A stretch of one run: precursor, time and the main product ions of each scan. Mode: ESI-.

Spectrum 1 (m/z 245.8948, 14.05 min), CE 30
61.9870 (int. 999)
75.0166 (int. 17)
199.9014 (int. 378)
219.0467 (int. 44)
245.8953 (int. 384)

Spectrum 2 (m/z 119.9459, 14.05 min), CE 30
55.0258 (int. 54)
61.9870 (int. 999)
65.2154 (int. 69)
67.7454 (int. 51)
112.4895 (int. 59)

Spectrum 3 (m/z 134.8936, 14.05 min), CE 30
83.6205 (int. 17)
96.5127 (int. 17)
119.3377 (int. 16)
127.5210 (int. 18)
134.8936 (int. 999)

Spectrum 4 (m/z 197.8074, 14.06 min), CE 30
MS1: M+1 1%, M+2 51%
61.9871 (int. 338)
141.9114 (int. 26)
160.8414 (int. 443)
162.8384 (int. 999)
194.7815 (int. 22)
197.8073 (int. 985)

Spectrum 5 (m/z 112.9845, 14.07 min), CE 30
52.5214 (int. 699)
53.9108 (int. 851)
54.2660 (int. 707)
63.3631 (int. 741)
68.6110 (int. 745)
68.9943 (int. 999)
74.4575 (int. 778)

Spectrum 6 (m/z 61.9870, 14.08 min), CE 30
61.9870 (int. 999)

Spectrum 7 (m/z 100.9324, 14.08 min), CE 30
59.0127 (int. 64)
73.0282 (int. 237)
100.9324 (int. 999)

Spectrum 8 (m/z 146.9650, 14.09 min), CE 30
61.9870 (int. 999)

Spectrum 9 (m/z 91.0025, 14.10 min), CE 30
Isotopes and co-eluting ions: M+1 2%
64.4781 (int. 999)
83.0661 (int. 923)

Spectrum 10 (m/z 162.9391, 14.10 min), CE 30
61.9870 (int. 999)
116.9198 (int. 64)

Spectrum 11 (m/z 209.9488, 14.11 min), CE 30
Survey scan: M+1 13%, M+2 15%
61.9870 (int. 999)
209.9488 (int. 714)

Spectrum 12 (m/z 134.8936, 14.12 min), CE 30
52.7374 (int. 13)
70.1687 (int. 13)
99.9245 (int. 15)
134.8936 (int. 999)

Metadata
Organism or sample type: Arabidopsis thaliana
Acquired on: Thermo Q Exactive HF hybrid Orbitrap
Sample: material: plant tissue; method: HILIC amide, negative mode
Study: Arabidopsis Nit1 knockout metabolomics
Repository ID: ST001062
